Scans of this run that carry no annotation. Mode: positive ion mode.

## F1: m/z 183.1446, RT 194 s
	100.0752 ... 185
	142.0623 ... 42
	156.1372 ... 1000
	157.1412 ... 97
	159.9694 ... 239
	177.9798 ... 70
	178.0004 ... 49
	183.1482 ... 921

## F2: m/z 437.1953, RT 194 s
	175.0480 ... 918
	175.0997 ... 807
	177.1161 ... 881
	180.0817 ... 780
	259.8455 ... 780
	262.1194 ... 918
	263.1245 ... 771
	265.1315 ... 798
	277.0780 ... 964
	307.1416 ... 881
	342.8771 ... 945
	403.7064 ... 945
	417.1953 ... 807
	435.2229 ... 1000

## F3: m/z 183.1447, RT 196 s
	100.0756 ... 129
	111.0795 ... 46
	136.9496 ... 56
	150.9876 ... 52
	156.1367 ... 1000
	157.1412 ... 137
	159.9699 ... 114
	172.9587 ... 56
	177.9744 ... 88
	179.0569 ... 46
	183.1467 ... 568

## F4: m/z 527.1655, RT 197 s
	181.0482 ... 1000
	182.0518 ... 50
	185.0811 ... 248
	199.0602 ... 98
	325.0922 ... 48
	343.1005 ... 176

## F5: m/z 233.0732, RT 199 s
	93.0706 ... 846
	112.0893 ... 1000
	133.0840 ... 624
	199.1001 ... 351
	223.0408 ... 504

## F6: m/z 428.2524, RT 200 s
	89.0586 ... 257
	107.0676 ... 60
	117.0926 ... 58
	131.0677 ... 59
	133.0845 ... 1000
	146.0923 ... 75
	155.0961 ... 86
	177.1112 ... 446
	221.1373 ... 80
	223.1464 ... 75
	265.1604 ... 88
	266.1724 ... 52
	283.1714 ... 93
	293.8737 ... 49

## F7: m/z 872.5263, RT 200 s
	273.0594 ... 110
	392.8463 ... 144
	516.3194 ... 128
	528.9683 ... 148
	671.3097 ... 100
	683.7776 ... 116
	700.3057 ... 107
	721.4143 ... 126
	776.1340 ... 158
	790.6720 ... 102
	818.1818 ... 153
	850.3692 ... 121
	860.9443 ... 153
	872.5391 ... 1000

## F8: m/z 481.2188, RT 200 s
	89.0595 ... 731
	177.1172 ... 405
	190.0869 ... 401
	197.0950 ... 401
	233.0697 ... 462
	296.8500 ... 398
	313.0913 ... 527
	414.7184 ... 409
	440.1332 ... 480
	447.2386 ... 412
	458.2312 ... 1000
	459.2166 ... 509
	463.2463 ... 398
	464.8619 ... 720

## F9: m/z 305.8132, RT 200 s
	132.0677 ... 594
	186.0912 ... 275
	193.0571 ... 353
	205.1184 ... 391
	211.0253 ... 304
	233.0602 ... 319
	237.0220 ... 474
	245.0511 ... 478
	259.2030 ... 333
	279.1173 ... 319
	296.9200 ... 536
	301.9061 ... 459
	304.1916 ... 324
	305.8128 ... 1000

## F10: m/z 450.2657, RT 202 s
	87.0408 ... 107
	89.0591 ... 748
	113.0624 ... 61
	131.0727 ... 109
	133.0850 ... 1000
	177.1109 ... 745
	199.1232 ... 170
	221.1359 ... 328
	239.1521 ... 122
	265.1682 ... 70
	283.1707 ... 91
	327.2006 ... 70
	415.2565 ... 82
	450.2679 ... 87

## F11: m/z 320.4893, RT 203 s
	131.0694 ... 409
	145.0150 ... 497
	150.0585 ... 468
	177.1092 ... 468
	203.9096 ... 848
	207.0522 ... 497
	218.0982 ... 666
	232.9290 ... 731
	233.0699 ... 555
	251.0734 ... 520
	277.0908 ... 1000
	287.1363 ... 602
	299.0827 ... 579
	303.1869 ... 462

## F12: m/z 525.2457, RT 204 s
	189.0450 ... 91
	207.0521 ... 122
	233.0678 ... 161
	251.0778 ... 209
	277.0932 ... 173
	458.2242 ... 93
	480.2394 ... 99
	491.2579 ... 458
	491.7627 ... 308
	492.2599 ... 109
	494.2670 ... 235
	502.2505 ... 1000
	502.7514 ... 600
	503.2558 ... 172

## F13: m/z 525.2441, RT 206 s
	89.0599 ... 991
	133.0843 ... 1000
	177.1121 ... 646
	179.1208 ... 605
	193.0624 ... 465
	207.0546 ... 369
	233.0599 ... 477
	251.0768 ... 480
	350.1784 ... 392
	502.2498 ... 904
	516.2917 ... 623
	516.7872 ... 471
	522.2815 ... 579
	523.3054 ... 380

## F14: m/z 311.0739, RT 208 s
	93.0522 ... 160
	99.0548 ... 166
	156.0063 ... 398
	156.0746 ... 1000
	158.0052 ... 154
	218.0191 ... 246
	219.0225 ... 156
	230.0723 ... 238
	234.0953 ... 154
	245.0994 ... 418
	246.8557 ... 191
	252.8663 ... 209
	290.9008 ... 191
	291.9016 ... 281

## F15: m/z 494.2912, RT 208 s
	89.0584 ... 235
	102.0670 ... 147
	108.0506 ... 149
	133.0838 ... 1000
	164.1038 ... 152
	213.9783 ... 146
	283.1732 ... 228
	285.1074 ... 140
	327.2081 ... 158
	329.8811 ... 161
	455.6792 ... 173
	476.2458 ... 200
	477.8130 ... 137
	484.4709 ... 311

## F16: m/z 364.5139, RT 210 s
	89.0600 ... 1000
	133.0865 ... 866
	177.1109 ... 402
	189.0410 ... 561
	207.0522 ... 455
	218.0963 ... 287
	219.1082 ... 322
	221.1360 ... 270
	233.0686 ... 662
	240.1089 ... 520
	277.0968 ... 322
	283.1672 ... 288
	305.1588 ... 276
	327.2017 ... 267

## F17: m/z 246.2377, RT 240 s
	172.0246 ... 989
	194.0277 ... 1000
	206.0242 ... 621
	222.0381 ... 1000

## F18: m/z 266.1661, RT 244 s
	108.0879 ... 1000
	174.9963 ... 692
	185.0907 ... 150
	194.9164 ... 809
	206.8489 ... 583
	207.1363 ... 617
	222.1092 ... 467
	238.0987 ... 125
	240.9339 ... 917
	248.9402 ... 867

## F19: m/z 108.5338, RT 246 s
	87.0029 ... 350
	98.5101 ... 1000

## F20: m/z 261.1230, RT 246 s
	148.0542 ... 518
	182.9318 ... 805
	201.0954 ... 944
	201.1458 ... 528
	207.0660 ... 1000
	247.8594 ... 907

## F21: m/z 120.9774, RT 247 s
	84.9623 ... 1000
	102.9756 ... 320
	120.9791 ... 178

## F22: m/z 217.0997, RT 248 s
	127.1081 ... 82
	151.9355 ... 51
	174.9721 ... 55
	192.9777 ... 65
	197.9838 ... 88
	200.9888 ... 100
	217.1004 ... 1000

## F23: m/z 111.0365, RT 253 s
	87.0018 ... 1000
	88.0213 ... 750
	96.0108 ... 471

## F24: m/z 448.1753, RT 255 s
	147.1075 ... 345
	157.0794 ... 351
	177.0019 ... 317
	306.6727 ... 364
	321.0994 ... 317
	334.1325 ... 317
	350.8724 ... 307
	371.8287 ... 411
	376.7977 ... 414
	378.8474 ... 320
	427.2263 ... 320
	428.8395 ... 367
	439.2009 ... 389
	446.3249 ... 1000

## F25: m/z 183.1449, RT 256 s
	81.0406 ... 231
	96.0800 ... 306
	111.1174 ... 638
	112.1216 ... 186
	113.0968 ... 117
	138.0206 ... 132
	138.1274 ... 1000
	143.9624 ... 151
	148.9439 ... 238
	148.9825 ... 191
	149.0086 ... 136
	152.9540 ... 120
	159.9674 ... 377
	165.1362 ... 658

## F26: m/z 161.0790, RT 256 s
	113.9639 ... 446
	120.9598 ... 435
	125.9864 ... 1000
	129.0637 ... 435
	132.9697 ... 353
	144.0029 ... 875

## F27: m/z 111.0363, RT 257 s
	81.5187 ... 312
	88.0270 ... 382
	89.5055 ... 270
	90.5243 ... 906
	98.5116 ... 1000
	99.1801 ... 55
	99.5310 ... 939

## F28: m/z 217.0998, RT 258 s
	93.0665 ... 14
	112.0983 ... 152
	153.0908 ... 132
	183.9435 ... 84
	192.9905 ... 61
	198.9189 ... 130
	198.9619 ... 84
	217.1036 ... 1000

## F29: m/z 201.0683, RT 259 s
	138.1370 ... 102
	154.9564 ... 106
	162.1129 ... 18
	178.9791 ... 56
	182.8811 ... 39
	182.9860 ... 67
	183.9282 ... 37
	201.0714 ... 1000

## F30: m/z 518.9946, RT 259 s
	89.0578 ... 399
	103.0742 ... 563
	133.0833 ... 461
	147.0988 ... 453
	177.1118 ... 544
	205.1538 ... 332
	303.8865 ... 270
	429.3364 ... 288
	491.4816 ... 286
	498.4932 ... 342
	499.1017 ... 332
	507.4930 ... 1000
	517.2258 ... 534
	517.3229 ... 332

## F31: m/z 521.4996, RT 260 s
	132.0953 ... 229
	212.1318 ... 292
	251.1352 ... 277
	263.1656 ... 253
	305.0042 ... 266
	433.4698 ... 234
	437.3178 ... 273
	454.9434 ... 245
	465.1301 ... 251
	498.4886 ... 266
	507.4912 ... 1000
	516.5048 ... 563
	519.2848 ... 219
	519.3216 ... 619

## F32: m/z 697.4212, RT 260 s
	175.1170 ... 871
	179.0719 ... 638
	193.1208 ... 632
	209.1090 ... 583
	223.1606 ... 589
	224.0803 ... 595
	283.9745 ... 589
	326.1874 ... 1000
	363.3591 ... 638
	397.4783 ... 847
	452.8795 ... 558
	489.2296 ... 595
	530.3040 ... 632
	565.6306 ... 583

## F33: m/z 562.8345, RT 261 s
	102.0683 ... 470
	133.0830 ... 1000
	147.0997 ... 831
	177.1121 ... 643
	197.0458 ... 432
	202.1165 ... 368
	203.0612 ... 455
	218.0973 ... 414
	240.1011 ... 421
	331.1775 ... 432
	380.7758 ... 428
	470.2013 ... 432
	515.2717 ... 372
	561.3147 ... 526

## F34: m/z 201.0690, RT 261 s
	138.1290 ... 1000
	154.1207 ... 854
	182.9806 ... 673
	185.1547 ... 709

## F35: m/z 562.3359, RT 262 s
	89.0611 ... 576
	103.0808 ... 1000
	103.1022 ... 433
	131.1070 ... 443
	133.0861 ... 819
	171.0645 ... 510
	197.0757 ... 467
	278.8834 ... 448
	321.1162 ... 457
	334.8372 ... 443
	395.8437 ... 467
	495.8069 ... 471
	504.3140 ... 443
	541.9285 ... 428

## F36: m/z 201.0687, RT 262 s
	146.9566 ... 127
	176.9808 ... 77
	179.1010 ... 125
	179.1230 ... 28
	183.1431 ... 71
	201.0717 ... 1000

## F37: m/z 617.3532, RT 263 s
	133.0792 ... 548
	147.1009 ... 836
	177.1149 ... 695
	193.1258 ... 593
	365.8461 ... 548
	419.2003 ... 565
	453.7044 ... 661
	479.8315 ... 638
	594.4388 ... 735
	595.8383 ... 644
	614.3516 ... 599
	614.8683 ... 582
	615.1955 ... 571
	615.3819 ... 1000

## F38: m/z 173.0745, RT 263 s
	113.0947 ... 99
	139.0070 ... 130
	163.0264 ... 122
	164.9651 ... 60
	173.0776 ... 1000

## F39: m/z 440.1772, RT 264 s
	121.1053 ... 209
	198.9967 ... 225
	214.9816 ... 350
	232.9946 ... 312
	251.0045 ... 329
	271.1997 ... 201
	275.0135 ... 265
	311.0230 ... 411
	367.0153 ... 268
	391.0252 ... 225
	410.0293 ... 215
	431.1779 ... 1000
	431.6893 ... 380
	435.3294 ... 249

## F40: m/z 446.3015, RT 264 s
	103.0721 ... 255
	121.0364 ... 193
	133.0674 ... 205
	156.0744 ... 1000
	157.0771 ... 200
	158.0798 ... 233
	177.1063 ... 404
	297.1272 ... 230
	336.2266 ... 193
	337.1434 ... 169
	360.3625 ... 184
	379.0435 ... 215
	423.3812 ... 221
	432.8266 ... 167

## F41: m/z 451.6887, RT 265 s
	158.9950 ... 127
	214.9813 ... 136
	234.0003 ... 108
	251.0072 ... 121
	286.2205 ... 96
	293.0161 ... 114
	311.0328 ... 139
	367.0176 ... 154
	407.3331 ... 102
	431.1712 ... 136
	440.1862 ... 1000
	440.6884 ... 546
	441.1847 ... 270
	449.2636 ... 157

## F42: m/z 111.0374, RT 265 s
	79.0192 ... 255
	87.0027 ... 1000
	92.9393 ... 283
	97.0321 ... 439

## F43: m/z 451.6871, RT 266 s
	89.0583 ... 123
	133.0837 ... 123
	147.1004 ... 110
	149.1320 ... 161
	204.9998 ... 160
	237.1494 ... 116
	293.0190 ... 141
	301.0458 ... 154
	349.0085 ... 104
	383.2586 ... 118
	431.1914 ... 242
	432.1879 ... 210
	440.1910 ... 1000
	449.2696 ... 260

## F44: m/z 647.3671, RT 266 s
	103.0769 ... 125
	133.0900 ... 153
	201.1104 ... 125
	217.1535 ... 182
	241.1579 ... 130
	427.8513 ... 168
	436.3299 ... 137
	441.2434 ... 168
	453.3394 ... 1000
	454.3385 ... 224
	461.3374 ... 152
	611.6414 ... 136
	618.5488 ... 215
	647.3759 ... 569

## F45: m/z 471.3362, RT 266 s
	173.1398 ... 491
	183.1213 ... 633
	200.1071 ... 706
	235.1458 ... 486
	251.0098 ... 1000
	259.1745 ... 593
	263.1587 ... 531
	311.0272 ... 683
	333.1318 ... 593
	379.8668 ... 763
	405.9943 ... 672
	407.2332 ... 576
	412.2999 ... 554
	449.8312 ... 508

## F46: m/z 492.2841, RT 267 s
	103.0756 ... 220
	136.0177 ... 149
	158.0898 ... 131
	177.1127 ... 229
	231.1367 ... 162
	243.1481 ... 137
	261.1506 ... 134
	281.1597 ... 136
	333.3463 ... 140
	369.6974 ... 148
	371.1406 ... 151
	422.5072 ... 149
	490.2758 ... 156
	492.2876 ... 1000

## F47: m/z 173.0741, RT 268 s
	131.9287 ... 101
	136.1192 ... 86
	137.9082 ... 87
	154.9518 ... 119
	167.0200 ... 32
	173.0781 ... 1000

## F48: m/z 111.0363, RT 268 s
	97.0281 ... 1000
	99.0077 ... 595
	100.0980 ... 95
	103.8758 ... 58

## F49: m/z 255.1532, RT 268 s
	90.9754 ... 117
	109.1007 ... 123
	133.0848 ... 114
	139.0745 ... 58
	143.0711 ... 86
	149.1294 ... 77
	153.1281 ... 92
	193.9836 ... 148
	195.1389 ... 1000
	196.1440 ... 71
	197.9192 ... 101
	218.9272 ... 146
	232.9268 ... 95
	239.1530 ... 109

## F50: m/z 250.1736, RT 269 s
	153.8315 ... 37
	161.0598 ... 125
	191.1475 ... 129
	194.9070 ... 153
	205.0361 ... 148
	229.0395 ... 129
	232.9210 ... 125
	233.0286 ... 86
	234.0702 ... 125
	248.2718 ... 131
	248.2893 ... 92
	250.1754 ... 1000

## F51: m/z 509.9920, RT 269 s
	89.0608 ... 394
	103.0742 ... 516
	117.0936 ... 538
	147.1086 ... 554
	195.1121 ... 288
	221.1124 ... 386
	235.0478 ... 299
	235.1568 ... 329
	463.1846 ... 524
	466.3362 ... 315
	493.5143 ... 310
	498.4933 ... 332
	507.4951 ... 970
	507.9918 ... 1000

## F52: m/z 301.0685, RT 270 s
	134.0828 ... 1000
	137.0594 ... 959
	175.1096 ... 760
	200.1120 ... 927
	208.1811 ... 479
	235.0945 ... 406
	247.0676 ... 959
	270.0731 ... 260
	270.9417 ... 542
	274.1287 ... 823
	283.1716 ... 969
	285.1660 ... 844
	299.1249 ... 875

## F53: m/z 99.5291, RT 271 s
	80.9950 ... 323
	88.0223 ... 1000
	97.0261 ... 269

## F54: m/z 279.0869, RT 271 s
	115.0940 ... 674
	167.0985 ... 492
	169.9416 ... 742
	174.0803 ... 667
	184.9388 ... 1000
	198.9207 ... 507
	201.0454 ... 985
	207.8770 ... 697
	209.1436 ... 553
	219.0511 ... 704
	233.0665 ... 530
	233.8952 ... 613
	267.9691 ... 629
	269.1365 ... 818

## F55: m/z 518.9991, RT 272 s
	168.1091 ... 154
	175.0242 ... 188
	176.0168 ... 164
	246.1370 ... 151
	247.1718 ... 171
	284.0454 ... 217
	327.1782 ... 175
	345.8290 ... 151
	379.9672 ... 171
	417.0051 ... 188
	498.6541 ... 146
	501.3238 ... 277
	507.4977 ... 1000
	508.4909 ... 149

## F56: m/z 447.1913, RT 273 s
	83.0535 ... 524
	89.0573 ... 520
	117.0871 ... 441
	133.0653 ... 612
	151.0795 ... 511
	177.1131 ... 533
	191.1774 ... 520
	258.1278 ... 484
	400.2863 ... 1000
	411.1309 ... 524
	419.0576 ... 555
	420.2212 ... 467
	436.2354 ... 493
	445.3280 ... 515

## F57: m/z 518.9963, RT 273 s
	127.1093 ... 279
	165.0728 ... 190
	245.9479 ... 166
	396.8569 ... 166
	423.8016 ... 175
	429.3764 ... 158
	477.3845 ... 166
	483.7978 ... 230
	498.5005 ... 461
	498.9922 ... 154
	503.3427 ... 186
	507.5011 ... 1000
	516.2806 ... 164
	517.3076 ... 269

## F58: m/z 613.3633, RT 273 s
	103.0754 ... 1000
	147.0984 ... 503
	147.1186 ... 381
	158.0972 ... 472
	161.1158 ... 444
	224.1400 ... 381
	282.0085 ... 430
	287.7061 ... 385
	324.8400 ... 364
	477.2634 ... 378
	516.2559 ... 409
	526.5591 ... 392
	547.2603 ... 469
	581.3088 ... 353

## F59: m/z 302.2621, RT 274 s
	83.0494 ... 62
	183.1714 ... 81
	200.2071 ... 58
	209.0469 ... 51
	236.2400 ... 65
	266.2467 ... 1000
	267.2497 ... 140
	273.0520 ... 45
	284.2563 ... 232
	302.2659 ... 318

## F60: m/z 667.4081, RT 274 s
	121.0878 ... 117
	147.0980 ... 118
	160.1091 ... 175
	313.1977 ... 114
	330.0006 ... 133
	383.9142 ... 117
	471.4849 ... 122
	566.7786 ... 114
	582.2653 ... 169
	598.0319 ... 141
	650.4261 ... 189
	665.3990 ... 181
	665.9052 ... 412
	667.4172 ... 1000

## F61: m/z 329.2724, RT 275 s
	84.0826 ... 266
	102.0885 ... 172
	113.0560 ... 475
	123.1152 ... 143
	130.0488 ... 164
	130.0856 ... 152
	135.1138 ... 165
	147.1120 ... 167
	241.9391 ... 182
	266.2456 ... 1000
	267.2538 ... 196
	283.8951 ... 155
	294.9782 ... 149
	308.9021 ... 199

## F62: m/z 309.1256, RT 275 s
	81.0683 ... 64
	187.1567 ... 78
	212.9253 ... 75
	226.0115 ... 67
	245.8780 ... 81
	249.1207 ... 104
	252.9072 ... 60
	257.8849 ... 77
	281.1914 ... 56
	289.9863 ... 91
	290.2044 ... 78
	290.8984 ... 98
	307.2321 ... 95
	309.1263 ... 1000

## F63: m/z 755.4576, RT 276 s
	133.1015 ... 771
	372.2221 ... 914
	408.6628 ... 799
	418.1226 ... 790
	427.3059 ... 1000
	442.7880 ... 876
	495.7749 ... 971
	520.8518 ... 1000
	530.2462 ... 781
	559.1730 ... 790
	564.2702 ... 962
	574.7629 ... 876
	657.8922 ... 942
	730.5267 ... 790

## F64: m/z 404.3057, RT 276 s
	141.1036 ... 693
	155.1096 ... 536
	247.1997 ... 484
	271.1153 ... 745
	275.1415 ... 516
	289.8193 ... 667
	310.9127 ... 699
	336.2525 ... 484
	352.8795 ... 529
	373.1071 ... 654
	385.2384 ... 974
	386.8811 ... 993
	388.8942 ... 1000
	402.2441 ... 549

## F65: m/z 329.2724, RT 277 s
	84.0796 ... 130
	85.0836 ... 93
	112.9887 ... 129
	113.0581 ... 111
	139.0761 ... 93
	189.0443 ... 107
	229.0824 ... 121
	266.2457 ... 217
	289.1373 ... 204
	292.9045 ... 97
	305.0466 ... 108
	305.1482 ... 130
	315.9068 ... 149
	329.2768 ... 1000

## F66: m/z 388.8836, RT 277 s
	168.1347 ... 396
	253.9152 ... 481
	285.8526 ... 407
	299.8963 ... 425
	310.9154 ... 1000
	324.8622 ... 425
	328.3816 ... 388
	359.1771 ... 388
	368.8755 ... 437
	369.2351 ... 519
	370.8768 ... 526
	380.3803 ... 418
	387.2236 ... 589
	388.8847 ... 534

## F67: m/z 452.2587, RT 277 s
	89.0586 ... 493
	103.0755 ... 898
	117.0904 ... 1000
	133.0827 ... 423
	147.1002 ... 797
	148.1171 ... 414
	196.0916 ... 436
	209.1268 ... 674
	395.3354 ... 440
	414.2982 ... 480
	421.0157 ... 440
	427.0075 ... 414
	431.1891 ... 511
	435.8729 ... 445

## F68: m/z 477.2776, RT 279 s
	87.0442 ... 153
	151.0984 ... 216
	165.1132 ... 148
	202.1191 ... 170
	341.7914 ... 162
	388.0955 ... 154
	407.9849 ... 200
	417.2801 ... 156
	417.8319 ... 172
	459.8272 ... 165
	463.2133 ... 173
	474.7599 ... 151
	475.2942 ... 243
	477.2841 ... 1000

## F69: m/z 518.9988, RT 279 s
	103.0746 ... 1000
	117.0840 ... 418
	133.0805 ... 339
	147.1035 ... 652
	179.1283 ... 484
	209.1288 ... 308
	224.1342 ... 371
	245.1441 ... 384
	269.0412 ... 316
	451.5087 ... 500
	455.8139 ... 313
	475.9824 ... 313
	505.5074 ... 313
	507.5016 ... 966

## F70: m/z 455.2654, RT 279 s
	75.0469 ... 1000
	133.0813 ... 727
	162.1213 ... 573
	183.1726 ... 686
	187.0568 ... 567
	229.9354 ... 580
	245.0662 ... 627
	288.9094 ... 673
	322.9276 ... 713
	341.8383 ... 713
	348.7091 ... 580
	373.1777 ... 620
	435.2531 ... 693
	452.7988 ... 933

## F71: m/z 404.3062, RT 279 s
	156.1018 ... 839
	222.1191 ... 839
	223.9400 ... 976
	236.1733 ... 669
	260.1941 ... 701
	314.8454 ... 726
	323.1365 ... 863
	345.1098 ... 669
	345.1681 ... 653
	352.8716 ... 1000
	360.2642 ... 839
	372.8524 ... 686
	381.8560 ... 718
	384.8594 ... 686

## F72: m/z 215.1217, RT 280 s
	105.0552 ... 1000
	106.0582 ... 71
	123.0629 ... 60
	158.0230 ... 55
	197.0103 ... 116
	215.1245 ... 67

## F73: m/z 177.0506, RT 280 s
	140.9676 ... 220
	149.0215 ... 1000
	149.0770 ... 53
	150.0291 ... 199
	158.9698 ... 228
	167.0318 ... 378
	174.9925 ... 49
	177.0538 ... 138

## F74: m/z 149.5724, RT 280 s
	90.9089 ... 302
	97.9899 ... 169
	120.1131 ... 298
	129.0652 ... 1000
	131.9759 ... 265
	133.0587 ... 389

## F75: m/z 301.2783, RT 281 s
	240.2310 ... 1000
	241.2329 ... 191

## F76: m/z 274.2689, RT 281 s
	105.0551 ... 48
	106.0844 ... 44
	123.0822 ... 45
	187.1152 ... 70
	207.2246 ... 49
	207.8897 ... 47
	229.9947 ... 57
	234.9457 ... 19
	254.2146 ... 19
	256.1716 ... 52
	256.2681 ... 17
	270.8522 ... 17
	272.1466 ... 33
	274.2708 ... 1000

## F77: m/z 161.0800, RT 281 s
	125.9863 ... 1000
	140.5702 ... 420
	142.6411 ... 230
	143.9972 ... 833

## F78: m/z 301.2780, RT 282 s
	183.1744 ... 62
	240.2306 ... 1000
	241.2334 ... 170
	276.9349 ... 41
	278.9314 ... 40
	286.9310 ... 42

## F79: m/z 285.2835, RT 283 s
	133.0564 ... 34
	176.0283 ... 32
	223.1384 ... 26
	239.0345 ... 25
	240.2307 ... 610
	241.2358 ... 90
	266.1763 ... 32
	267.9470 ... 56
	274.9703 ... 34
	285.2873 ... 1000

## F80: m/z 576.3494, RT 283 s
	103.0763 ... 446
	117.0896 ... 1000
	147.1013 ... 853
	233.0677 ... 450
	246.1230 ... 394
	282.1707 ... 446
	350.8562 ... 563
	359.0171 ... 480
	405.3220 ... 403
	439.7864 ... 597
	461.2611 ... 506
	473.1209 ... 394
	486.1706 ... 580
	515.7460 ... 428

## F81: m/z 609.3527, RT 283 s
	103.0724 ... 221
	117.0950 ... 197
	133.0845 ... 416
	143.1033 ... 166
	147.0987 ... 415
	264.8728 ... 166
	305.3489 ... 166
	358.9169 ... 221
	427.9131 ... 214
	500.8846 ... 247
	507.1089 ... 192
	538.7078 ... 186
	606.8891 ... 455
	609.3607 ... 1000

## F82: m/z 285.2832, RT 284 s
	113.1298 ... 60
	141.0862 ... 68
	148.9883 ... 52
	191.0031 ... 87
	194.9145 ... 72
	211.0631 ... 71
	240.1883 ... 100
	240.2321 ... 593
	240.9197 ... 78
	241.2372 ... 144
	249.1511 ... 46
	267.0986 ... 96
	275.1650 ... 86
	285.2867 ... 1000

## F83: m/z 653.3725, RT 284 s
	75.0640 ... 296
	87.0465 ... 283
	89.0574 ... 286
	103.0744 ... 1000
	129.0543 ... 291
	161.1141 ... 437
	191.1357 ... 294
	394.9862 ... 268
	458.7522 ... 273
	517.8344 ... 286
	561.3453 ... 260
	604.7925 ... 268
	650.3820 ... 307
	651.4101 ... 631

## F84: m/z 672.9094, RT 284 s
	103.0763 ... 549
	147.0732 ... 695
	191.1279 ... 781
	274.9670 ... 602
	334.9771 ... 609
	424.8448 ... 536
	539.3025 ... 569
	547.7316 ... 655
	549.8008 ... 530
	556.5194 ... 543
	560.1977 ... 530
	566.6528 ... 523
	670.4354 ... 1000
	672.9195 ... 841

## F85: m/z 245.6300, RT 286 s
	124.0866 ... 481
	173.0119 ... 539
	190.0840 ... 904
	223.1265 ... 865
	225.1190 ... 1000
	228.1043 ... 519

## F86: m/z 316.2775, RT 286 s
	83.0531 ... 191
	98.1058 ... 145
	111.1139 ... 137
	124.0375 ... 149
	197.1620 ... 169
	199.1337 ... 172
	242.8463 ... 182
	250.2526 ... 468
	278.2479 ... 332
	279.2459 ... 308
	280.2661 ... 1000
	281.2646 ... 330
	298.2698 ... 171
	316.2777 ... 324

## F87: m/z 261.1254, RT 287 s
	206.0901 ... 202
	206.7959 ... 194
	219.9458 ... 1000
	226.2645 ... 628

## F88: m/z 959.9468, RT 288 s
	203.1041 ... 956
	224.1227 ... 922
	266.0442 ... 656
	325.0764 ... 789
	463.2219 ... 711
	561.1348 ... 644
	584.1390 ... 800
	702.2501 ... 800
	728.4203 ... 656
	737.9505 ... 1000
	810.7908 ... 833
	874.6628 ... 878
	921.9930 ... 600
	927.3920 ... 767

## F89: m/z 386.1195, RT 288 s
	140.0177 ... 400
	174.0787 ... 335
	197.0545 ... 327
	230.0098 ... 327
	293.0756 ... 342
	300.9065 ... 504
	305.1322 ... 338
	321.1012 ... 342
	322.8630 ... 323
	349.6772 ... 350
	359.8515 ... 331
	370.8781 ... 346
	371.9577 ... 446
	386.1219 ... 1000

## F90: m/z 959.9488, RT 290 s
	231.0992 ... 905
	297.1359 ... 913
	627.7341 ... 644
	646.0098 ... 765
	730.8752 ... 1000
	736.4108 ... 844
	774.9315 ... 669
	800.1836 ... 791
	802.6607 ... 870
	843.9567 ... 905
	849.4332 ... 922
	899.4587 ... 713
	928.5640 ... 661
	956.5585 ... 939

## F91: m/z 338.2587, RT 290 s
	202.0935 ... 758
	203.1083 ... 536
	203.1841 ... 657
	206.1237 ... 960
	214.1571 ... 697
	228.0846 ... 829
	260.9117 ... 869
	262.9219 ... 758
	267.8525 ... 1000
	276.9089 ... 566
	300.1378 ... 404
	301.2226 ... 687
	322.2460 ... 859
	327.9657 ... 808

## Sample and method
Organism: Homo sapiens
MS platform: maXis
Clinical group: healthy
Material: facial skin swab
Method: C18 reverse phase, ESI positive, maXis
Extract: ethanol-water 1:1
Study: Shiseido skin samples
